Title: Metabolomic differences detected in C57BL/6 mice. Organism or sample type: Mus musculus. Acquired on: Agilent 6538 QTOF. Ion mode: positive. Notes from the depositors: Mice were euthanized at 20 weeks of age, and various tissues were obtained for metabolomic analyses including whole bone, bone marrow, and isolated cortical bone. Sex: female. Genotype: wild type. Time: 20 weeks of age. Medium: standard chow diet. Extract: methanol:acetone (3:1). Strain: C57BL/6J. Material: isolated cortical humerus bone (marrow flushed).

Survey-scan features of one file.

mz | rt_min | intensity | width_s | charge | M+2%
135.001 | 0.32 | 6.7e3 | 39 | - | -
134.093 | 0.32 | 6.1e3 | 42 | - | -
430.908 | 0.32 | 3.9e3 | 39 | - | -
291.110 | 0.32 | 3.1e3 | 14 | - | -
227.158 | 0.32 | 2.0e3 | 36 | - | -
165.009 | 0.32 | 1.7e3 | 39 | - | -
297.164 | 0.32 | 1.5e3 | 22 | - | -
323.039 | 0.32 | 1.4e3 | 31 | - | -
147.087 | 0.32 | 1.4e3 | 26 | - | -
172.984 | 0.32 | 1.3e3 | 11 | - | -
148.110 | 0.35 | 7.6e3 | 42 | - | -
125.087 | 0.35 | 4.6e3 | 37 | - | -
498.891 | 0.35 | 2.6e3 | 38 | - | -
203.026 | 0.35 | 2.0e3 | 12 | - | -
312.033 | 0.35 | 1.5e3 | 27 | - | -
205.043 | 0.35 | 1.3e3 | 23 | - | -
369.258 | 0.35 | 1.3e3 | 16 | - | -
303.135 | 0.35 | 1.1e3 | 8 | - | -
328.230 | 0.35 | 1.1e3 | 33 | - | -
189.010 | 0.37 | 1.9e3 | 15 | - | -
267.113 | 0.37 | 1.8e3 | 27 | - | -
331.204 | 0.37 | 1.7e3 | 40 | - | -
268.262 | 0.37 | 1.3e3 | 8 | - | -
151.126 | 0.39 | 2.9e3 | 18 | - | -
566.880 | 0.39 | 2.7e3 | 37 | - | -
135.102 | 0.39 | 2.6e3 | 40 | - | -
113.105 | 0.39 | 1.9e3 | 40 | - | -
198.993 | 0.39 | 1.5e3 | 37 | - | -
276.059 | 0.39 | 1.1e3 | 41 | - | -
162.992 | 0.41 | 8.2e3 | 16 | 1 | -
184.977 | 0.41 | 6.7e3 | 41 | - | -
107.965 | 0.41 | 4.0e3 | 40 | - | -
191.024 | 0.41 | 2.1e3 | 39 | - | -
174.143 | 0.41 | 1.6e3 | 14 | - | -
437.183 | 0.41 | 1.6e3 | 33 | - | -
239.142 | 0.41 | 1.4e3 | 23 | - | -
365.127 | 0.41 | 1.3e3 | 18 | - | -
357.195 | 0.41 | 1.2e3 | 18 | - | -
295.087 | 0.44 | 6.8e3 | 39 | - | -
121.086 | 0.44 | 4.7e3 | 42 | - | -
355.141 | 0.44 | 2.1e3 | 29 | - | -
109.081 | 0.44 | 1.3e3 | 22 | - | -
212.140 | 0.46 | 8.7e3 | 41 | - | -
319.145 | 0.46 | 3.3e3 | 40 | - | -
161.013 | 0.46 | 3.3e3 | 39 | - | -
190.039 | 0.46 | 2.8e3 | 37 | - | -
158.013 | 0.46 | 1.5e3 | 22 | - | -
241.039 | 0.46 | 1.2e3 | 39 | - | -
118.120 | 0.48 | 4.8e3 | 41 | - | -
204.058 | 0.48 | 2.5e3 | 41 | - | -
104.104 | 0.48 | 1.8e3 | 40 | - | -
268.958 | 0.48 | 1.8e3 | 37 | - | -
177.010 | 0.48 | 1.3e3 | 37 | - | -
138.101 | 0.51 | 6.0e3 | 41 | - | -
245.095 | 0.51 | 2.6e3 | 39 | - | -
106.062 | 0.51 | 2.3e3 | 40 | - | -
215.119 | 0.51 | 2.1e3 | 25 | - | -
320.949 | 0.51 | 1.4e3 | 37 | - | -
174.010 | 0.51 | 1.3e3 | 31 | - | -
260.044 | 0.51 | 1.2e3 | 16 | - | -
162.996 | 0.53 | 7.5e3 | 15 | - | -
130.155 | 0.53 | 3.1e3 | 45 | - | -
315.187 | 0.53 | 2.0e3 | 10 | - | -
259.108 | 0.53 | 1.6e3 | 23 | - | -
152.115 | 0.53 | 1.3e3 | 38 | - | -
365.133 | 0.53 | 1.1e3 | 22 | - | -
291.116 | 0.55 | 2.6e3 | 7 | - | -
262.129 | 0.55 | 1.2e3 | 34 | - | -
107.070 | 0.57 | 3.0e3 | 37 | - | -
151.126 | 0.57 | 2.5e3 | 19 | - | -
160.031 | 0.57 | 2.3e3 | 39 | - | -
298.022 | 0.57 | 1.7e3 | 39 | - | -
106.955 | 0.57 | 1.5e3 | 37 | - | -
311.002 | 0.57 | 1.4e3 | 36 | - | -
413.261 | 0.57 | 1.3e3 | 30 | - | -
515.882 | 0.57 | 1.2e3 | 14 | - | -
111.088 | 0.60 | 3.7e3 | 40 | - | -
131.959 | 0.60 | 2.9e3 | 41 | - | -
233.072 | 0.60 | 2.6e3 | 18 | - | -
213.144 | 0.60 | 2.4e3 | 23 | - | -
288.150 | 0.60 | 2.2e3 | 39 | - | -
431.060 | 0.60 | 1.9e3 | 31 | - | -
332.325 | 0.60 | 1.2e3 | 15 | - | -
266.170 | 0.60 | 1.2e3 | 12 | - | -
263.081 | 0.60 | 1.2e3 | 16 | - | -
164.139 | 0.62 | 3.2e3 | 41 | - | -
315.088 | 0.62 | 1.8e3 | 11 | - | -
296.289 | 0.62 | 1.5e3 | 42 | - | -
128.140 | 0.62 | 1.4e3 | 40 | - | -
323.152 | 0.62 | 1.2e3 | 15 | - | -
188.026 | 0.64 | 3.4e3 | 40 | - | -
267.119 | 0.64 | 1.8e3 | 12 | - | -
189.010 | 0.64 | 1.6e3 | 12 | - | -
167.152 | 0.64 | 1.4e3 | 41 | - | -
379.913 | 0.64 | 1.2e3 | 10 | - | -
261.128 | 0.66 | 7.4e3 | 42 | - | -
198.125 | 0.66 | 2.9e3 | 41 | - | -
274.058 | 0.66 | 2.2e3 | 26 | - | -
147.087 | 0.66 | 1.2e3 | 10 | - | -
144.977 | 0.69 | 4.1e3 | 40 | - | -
486.371 | 0.69 | 1.3e3 | 11 | - | -
317.116 | 0.69 | 1.3e3 | 22 | - | -
305.154 | 0.71 | 4.2e3 | 20 | - | -
291.110 | 0.71 | 2.8e3 | 14 | - | -
192.155 | 0.71 | 2.3e3 | 11 | - | -
268.257 | 0.71 | 1.6e3 | 19 | - | -
282.271 | 0.71 | 1.6e3 | 25 | - | -
178.154 | 0.71 | 1.4e3 | 42 | - | -
162.992 | 0.73 | 6.9e3 | 7 | - | -
175.030 | 0.73 | 5.1e3 | 39 | - | -
389.243 | 0.73 | 1.9e3 | 42 | - | -
447.290 | 0.73 | 1.3e3 | 12 | - | -
282.277 | 0.73 | 1.2e3 | 16 | - | -
226.152 | 0.76 | 7.1e3 | 26 | - | -
297.164 | 0.76 | 1.7e3 | 12 | - | -
441.126 | 0.82 | 5.6e3 | 7 | - | -
471.099 | 0.82 | 2.1e3 | 7 | - | -
710.384 | 0.85 | 6.6e3 | 10 | - | -
425.281 | 0.85 | 4.2e3 | 7 | - | -
645.292 | 0.85 | 1.6e3 | 7 | - | -
383.065 | 0.87 | 1.7e3 | 5 | - | -
333.201 | 0.89 | 6.2e3 | 5 | - | -
367.216 | 0.89 | 6.0e3 | 5 | - | -
449.345 | 0.89 | 5.4e3 | 4 | - | -
550.620 | 0.89 | 3.0e3 | 7 | 1 | -
673.511 | 0.89 | 2.5e3 | 4 | - | -
585.462 | 0.89 | 2.2e3 | 7 | - | -
707.421 | 0.89 | 1.9e3 | 5 | - | -
298.340 | 0.91 | 7.0e3 | 5 | - | -
360.357 | 0.91 | 4.9e3 | 5 | - | -
404.254 | 0.91 | 1.4e3 | 5 | - | -
179.140 | 0.94 | 5.1e3 | 5 | - | -
655.385 | 0.94 | 4.5e3 | 8 | - | -
284.326 | 0.94 | 3.8e3 | 5 | - | -
263.126 | 0.94 | 1.5e3 | 8 | - | -
277.210 | 1.00 | 7.6e3 | 5 | - | -
105.068 | 1.00 | 7.2e3 | 4 | - | -
502.276 | 1.00 | 7.0e3 | 10 | - | -
823.364 | 1.00 | 6.9e3 | 7 | - | -
384.305 | 1.00 | 6.8e3 | 5 | - | -
129.051 | 1.00 | 6.8e3 | 4 | - | -
286.305 | 1.00 | 6.3e3 | 4 | - | -
700.547 | 1.00 | 6.2e3 | 11 | - | -
536.278 | 1.00 | 5.4e3 | 10 | - | -
438.376 | 1.00 | 4.9e3 | 10 | - | -
212.140 | 1.00 | 4.9e3 | 7 | - | -
331.204 | 1.03 | 8.4e3 | 5 | - | -
686.534 | 1.03 | 8.3e3 | 8 | - | -
389.243 | 1.03 | 7.8e3 | 10 | - | -
867.369 | 1.03 | 7.5e3 | 15 | 1 | -
909.346 | 1.03 | 7.3e3 | 7 | - | -
226.152 | 1.03 | 7.1e3 | 8 | - | -
142.082 | 1.03 | 6.5e3 | 11 | - | -
128.140 | 1.03 | 5.8e3 | 7 | - | -
167.152 | 1.03 | 5.5e3 | 5 | - | -
409.164 | 1.03 | 5.2e3 | 10 | - | -
813.405 | 1.03 | 4.6e3 | 11 | - | -
223.150 | 1.05 | 7.5e3 | 8 | - | -
590.226 | 1.05 | 6.8e3 | 14 | - | -
301.122 | 1.05 | 5.9e3 | 8 | - | -
305.130 | 1.05 | 4.8e3 | 8 | - | -
385.171 | 1.05 | 4.2e3 | 7 | - | -
673.520 | 1.07 | 6.6e3 | 7 | - | -
658.505 | 1.07 | 5.7e3 | 14 | - | -
408.250 | 1.07 | 3.0e3 | 8 | - | -
809.571 | 1.10 | 5.8e3 | 19 | - | -
497.145 | 1.10 | 4.3e3 | 7 | - | -
435.178 | 1.10 | 3.7e3 | 7 | - | -
264.075 | 1.12 | 4.5e3 | 11 | - | -
743.425 | 1.12 | 4.4e3 | 7 | - | -
334.147 | 1.12 | 2.6e3 | 8 | - | -
340.227 | 1.14 | 6.6e3 | 7 | - | -
530.399 | 1.14 | 5.4e3 | 5 | - | -
849.408 | 1.14 | 4.4e3 | 8 | - | -
744.573 | 1.14 | 2.0e3 | 5 | - | -
716.543 | 1.16 | 7.1e3 | 15 | 1 | -
354.244 | 1.16 | 4.1e3 | 8 | - | -
399.207 | 1.16 | 3.5e3 | 14 | - | -
860.497 | 1.16 | 2.7e3 | 20 | - | -
575.424 | 1.19 | 4.8e3 | 12 | - | -
555.461 | 1.19 | 2.4e3 | 10 | - | -
479.203 | 1.19 | 2.2e3 | 12 | - | -
606.217 | 1.21 | 4.8e3 | 15 | - | -
703.237 | 1.21 | 2.7e3 | 23 | - | -
579.410 | 1.23 | 4.3e3 | 14 | - | -
787.450 | 1.23 | 3.1e3 | 10 | - | -
599.480 | 1.23 | 2.4e3 | 11 | - | -
456.272 | 1.25 | 2.9e3 | 5 | - | -
109.081 | 1.25 | 2.3e3 | 16 | - | -
447.283 | 1.25 | 1.9e3 | 8 | - | -
755.517 | 1.28 | 7.9e3 | 11 | - | -
628.598 | 1.28 | 7.4e3 | 11 | 1 | -
646.609 | 1.28 | 7.4e3 | 12 | 1 | -
760.477 | 1.28 | 6.8e3 | 5 | - | -
135.077 | 1.28 | 6.0e3 | 7 | - | -
622.605 | 1.28 | 3.3e3 | 8 | - | -
882.567 | 1.28 | 2.8e3 | 10 | - | -
650.639 | 1.30 | 8.4e3 | 10 | - | -
632.624 | 1.30 | 6.6e3 | 10 | - | -
548.533 | 1.30 | 4.9e3 | 10 | - | -
259.108 | 1.30 | 4.4e3 | 26 | - | -
417.216 | 1.30 | 3.1e3 | 7 | - | -
166.133 | 1.30 | 3.1e3 | 8 | - | -
774.582 | 1.30 | 2.9e3 | 38 | - | -
623.438 | 1.32 | 6.3e3 | 12 | - | -
652.468 | 1.32 | 5.4e3 | 11 | - | -
266.193 | 1.32 | 3.9e3 | 14 | - | -
536.278 | 1.32 | 3.4e3 | 12 | - | -
926.595 | 1.32 | 2.9e3 | 16 | - | -
642.503 | 1.35 | 8.8e3 | 12 | 1 | -
620.567 | 1.35 | 7.1e3 | 11 | - | -
500.298 | 1.35 | 5.0e3 | 10 | - | -
299.218 | 1.35 | 3.3e3 | 11 | - | -
492.310 | 1.35 | 2.7e3 | 10 | - | -
262.196 | 1.35 | 2.6e3 | 19 | - | -
380.218 | 1.35 | 2.5e3 | 11 | - | -
580.365 | 1.35 | 2.2e3 | 15 | - | -
391.201 | 1.35 | 1.8e3 | 12 | - | -
728.575 | 1.35 | 1.5e3 | 10 | - | -
394.234 | 1.37 | 7.2e3 | 18 | 1 | -
310.218 | 1.37 | 6.8e3 | 11 | - | -
349.176 | 1.37 | 6.6e3 | 15 | - | -
772.444 | 1.37 | 5.1e3 | 8 | - | -
116.102 | 1.37 | 5.0e3 | 20 | - | -
253.158 | 1.37 | 5.0e3 | 15 | - | -
533.101 | 1.37 | 4.7e3 | 19 | - | -
139.104 | 1.37 | 3.9e3 | 12 | - | -
629.496 | 1.37 | 3.8e3 | 8 | - | -
335.159 | 1.37 | 3.4e3 | 12 | - | -
114.088 | 1.37 | 3.3e3 | 26 | - | -
615.224 | 1.37 | 3.3e3 | 7 | - | -
107.081 | 1.37 | 3.1e3 | 14 | - | -
196.128 | 1.37 | 2.8e3 | 18 | - | -
300.175 | 1.37 | 2.5e3 | 8 | - | -
746.548 | 1.37 | 2.3e3 | 41 | - | -
209.036 | 1.37 | 2.3e3 | 7 | - | -
113.031 | 1.37 | 2.2e3 | 5 | - | -
260.122 | 1.37 | 2.1e3 | 20 | - | -
128.140 | 1.37 | 1.7e3 | 22 | - | -
686.534 | 1.39 | 6.3e3 | 15 | 1 | -
210.109 | 1.39 | 4.0e3 | 10 | - | -
546.303 | 1.39 | 3.2e3 | 15 | - | -
818.611 | 1.39 | 2.1e3 | 8 | - | -
302.191 | 1.39 | 1.8e3 | 8 | - | -
810.551 | 1.41 | 5.0e3 | 26 | - | -
684.431 | 1.41 | 4.7e3 | 8 | - | -
816.503 | 1.41 | 4.6e3 | 12 | - | -
852.594 | 1.41 | 4.2e3 | 20 | 1 | -
156.135 | 1.41 | 3.7e3 | 22 | - | -
699.406 | 1.41 | 3.1e3 | 10 | - | -
531.128 | 1.41 | 2.5e3 | 11 | - | -
175.150 | 1.41 | 2.5e3 | 16 | - | -
158.149 | 1.41 | 1.8e3 | 7 | - | -
573.157 | 1.41 | 1.7e3 | 8 | - | -
232.085 | 1.44 | 7.2e3 | 5 | - | -
801.606 | 1.44 | 5.5e3 | 12 | - | -
647.432 | 1.44 | 5.2e3 | 11 | - | -
629.339 | 1.44 | 3.9e3 | 26 | - | -
297.086 | 1.44 | 3.6e3 | 27 | - | -
796.651 | 1.44 | 3.3e3 | 7 | - | -
166.128 | 1.44 | 2.9e3 | 15 | - | -
673.520 | 1.44 | 2.9e3 | 14 | - | -
512.404 | 1.44 | 2.9e3 | 11 | - | -
805.381 | 1.44 | 2.6e3 | 5 | - | -
680.469 | 1.44 | 2.5e3 | 8 | - | -
220.090 | 1.44 | 2.5e3 | 20 | - | -
536.334 | 1.44 | 2.4e3 | 5 | - | -
831.477 | 1.44 | 2.3e3 | 34 | - | -
251.060 | 1.44 | 2.2e3 | 16 | - | -
441.060 | 1.44 | 2.0e3 | 8 | - | -
206.035 | 1.44 | 1.9e3 | 12 | - | -
329.150 | 1.44 | 1.9e3 | 7 | - | -
555.085 | 1.46 | 6.6e3 | 16 | - | -
328.230 | 1.46 | 6.0e3 | 22 | - | -
238.138 | 1.46 | 3.9e3 | 20 | - | -
553.103 | 1.46 | 3.1e3 | 14 | - | -
260.117 | 1.46 | 2.3e3 | 14 | - | -
744.573 | 1.46 | 2.2e3 | 15 | - | -
576.033 | 1.46 | 1.6e3 | 20 | - | -
347.164 | 1.48 | 7.5e3 | 16 | - | -
418.076 | 1.48 | 7.4e3 | 18 | - | -
372.252 | 1.48 | 6.3e3 | 19 | - | -
401.288 | 1.48 | 3.3e3 | 14 | - | -
638.384 | 1.48 | 3.3e3 | 8 | - | -
719.348 | 1.48 | 3.0e3 | 10 | - | -
779.575 | 1.48 | 2.1e3 | 10 | - | -
505.172 | 1.48 | 2.1e3 | 27 | - | -
417.244 | 1.48 | 1.5e3 | 5 | - | -
628.336 | 1.50 | 8.2e3 | 26 | - | -
421.196 | 1.50 | 8.1e3 | 19 | 1 | -
325.030 | 1.50 | 6.6e3 | 16 | - | -
730.557 | 1.50 | 3.9e3 | 38 | 1 | -
403.024 | 1.50 | 3.4e3 | 31 | - | -
702.527 | 1.50 | 3.3e3 | 15 | - | -
401.051 | 1.50 | 3.1e3 | 23 | - | -
455.166 | 1.50 | 3.0e3 | 12 | - | -
229.101 | 1.50 | 2.4e3 | 19 | - | -
505.180 | 1.50 | 2.0e3 | 14 | - | -
591.080 | 1.50 | 1.9e3 | 10 | - | -
538.342 | 1.50 | 1.9e3 | 15 | - | -
305.009 | 1.50 | 1.8e3 | 14 | - | -
769.461 | 1.53 | 8.3e3 | 37 | - | -
765.549 | 1.53 | 6.1e3 | 12 | - | -
341.113 | 1.53 | 5.7e3 | 22 | - | -
743.425 | 1.53 | 4.0e3 | 12 | - | -
724.497 | 1.53 | 2.5e3 | 12 | - | -
107.070 | 1.53 | 2.5e3 | 19 | - | -
739.230 | 1.53 | 2.3e3 | 26 | - | -
904.523 | 1.53 | 1.4e3 | 8 | - | -
859.518 | 1.55 | 8.6e3 | 14 | - | -
385.137 | 1.55 | 5.9e3 | 18 | - | -
321.123 | 1.55 | 4.6e3 | 11 | - | -
691.454 | 1.55 | 3.0e3 | 12 | - | -
712.490 | 1.55 | 2.5e3 | 10 | - | -
161.132 | 1.55 | 1.7e3 | 29 | - | -
373.252 | 1.55 | 1.5e3 | 14 | - | -
240.176 | 1.57 | 6.7e3 | 20 | - | -
849.412 | 1.57 | 4.0e3 | 12 | 1 | -
688.622 | 1.57 | 2.4e3 | 7 | - | -
355.226 | 1.57 | 2.2e3 | 12 | - | -
162.996 | 1.57 | 2.1e3 | 7 | - | -
399.207 | 1.57 | 2.0e3 | 11 | - | -
717.549 | 1.57 | 1.9e3 | 14 | - | -
508.045 | 1.57 | 1.8e3 | 16 | - | -
377.207 | 1.59 | 5.3e3 | 12 | - | -
469.056 | 1.59 | 2.8e3 | 25 | - | -
196.123 | 1.59 | 2.3e3 | 27 | - | -
573.166 | 1.59 | 1.7e3 | 5 | - | -
291.050 | 1.62 | 2.4e3 | 27 | - | -
756.511 | 1.62 | 2.2e3 | 10 | - | -
763.376 | 1.62 | 1.8e3 | 8 | - | -
151.092 | 1.62 | 1.8e3 | 10 | - | -
391.188 | 1.64 | 8.4e3 | 16 | 1 | -
301.122 | 1.64 | 5.2e3 | 35 | - | -
787.450 | 1.64 | 3.9e3 | 16 | 1 | -
295.087 | 1.64 | 2.8e3 | 31 | - | -
241.996 | 1.64 | 2.6e3 | 23 | - | -
913.501 | 1.64 | 2.2e3 | 5 | - | -
785.490 | 1.64 | 2.0e3 | 11 | - | -
768.525 | 1.64 | 1.8e3 | 20 | - | -
481.200 | 1.64 | 1.8e3 | 19 | - | -
286.023 | 1.64 | 1.5e3 | 12 | - | -
560.983 | 1.64 | 1.5e3 | 18 | - | -
981.487 | 1.66 | 2.3e3 | 12 | - | -
354.008 | 1.66 | 1.9e3 | 22 | - | -
525.221 | 1.66 | 1.3e3 | 14 | - | -
342.205 | 1.69 | 6.6e3 | 7 | - | -
814.487 | 1.69 | 2.6e3 | 22 | - | -
538.334 | 1.69 | 2.3e3 | 12 | - | -
551.175 | 1.69 | 1.9e3 | 14 | - | -
377.970 | 1.69 | 1.6e3 | 20 | - | -
357.025 | 1.71 | 4.4e3 | 27 | - | -
180.100 | 1.71 | 1.4e3 | 11 | - | -
813.485 | 1.73 | 6.4e3 | 25 | 1 | -
893.433 | 1.73 | 6.3e3 | 12 | 1 | -
309.985 | 1.73 | 4.0e3 | 22 | - | -
510.250 | 1.73 | 2.4e3 | 18 | - | -
421.232 | 1.73 | 2.1e3 | 12 | - | -
961.422 | 1.73 | 2.1e3 | 7 | - | -
668.592 | 1.73 | 2.1e3 | 15 | - | -
799.529 | 1.75 | 6.3e3 | 16 | - | -
425.009 | 1.75 | 5.1e3 | 34 | - | -
389.243 | 1.75 | 2.4e3 | 15 | - | -
458.287 | 1.78 | 7.5e3 | 19 | 1 | -
288.150 | 1.78 | 1.5e3 | 23 | - | -
368.417 | 1.80 | 6.4e3 | 8 | - | -
226.100 | 1.80 | 5.3e3 | 31 | - | -
257.097 | 1.80 | 5.1e3 | 30 | - | -
184.977 | 1.80 | 3.6e3 | 35 | - | -
233.072 | 1.80 | 2.1e3 | 20 | - | -
522.586 | 1.80 | 2.1e3 | 25 | - | -
370.362 | 1.80 | 1.9e3 | 31 | - | -
287.142 | 1.80 | 1.9e3 | 19 | - | -
110.056 | 1.80 | 1.6e3 | 19 | - | -
492.997 | 1.80 | 1.6e3 | 33 | - | -
601.312 | 1.80 | 1.4e3 | 5 | - | -
290.161 | 1.80 | 1.2e3 | 15 | - | -
205.123 | 1.80 | 1.2e3 | 11 | - | -
504.297 | 1.82 | 4.3e3 | 22 | 1 | -
162.996 | 1.82 | 2.7e3 | 18 | - | -
898.600 | 1.82 | 2.3e3 | 34 | - | -
829.523 | 1.82 | 1.8e3 | 11 | - | -
810.551 | 1.84 | 8.6e3 | 18 | 1 | -
581.354 | 1.84 | 6.0e3 | 27 | - | -
472.353 | 1.84 | 2.7e3 | 18 | - | -
402.264 | 1.84 | 1.9e3 | 15 | - | -
255.054 | 1.84 | 1.6e3 | 19 | - | -
816.513 | 1.87 | 7.1e3 | 8 | - | -
550.620 | 1.87 | 6.6e3 | 29 | 1 | -
548.321 | 1.87 | 3.3e3 | 15 | - | -
538.342 | 1.87 | 1.7e3 | 11 | - | -
507.324 | 1.87 | 1.7e3 | 12 | - | -
887.586 | 1.87 | 1.3e3 | 8 | - | -
905.511 | 1.89 | 8.0e3 | 27 | 1 | 27
670.608 | 1.89 | 6.4e3 | 11 | 1 | -
937.461 | 1.89 | 4.4e3 | 16 | 1 | -
233.093 | 1.89 | 1.9e3 | 11 | - | -
1005.449 | 1.89 | 1.8e3 | 12 | - | -
828.572 | 1.89 | 1.7e3 | 12 | - | -
112.072 | 1.89 | 1.7e3 | 34 | - | -
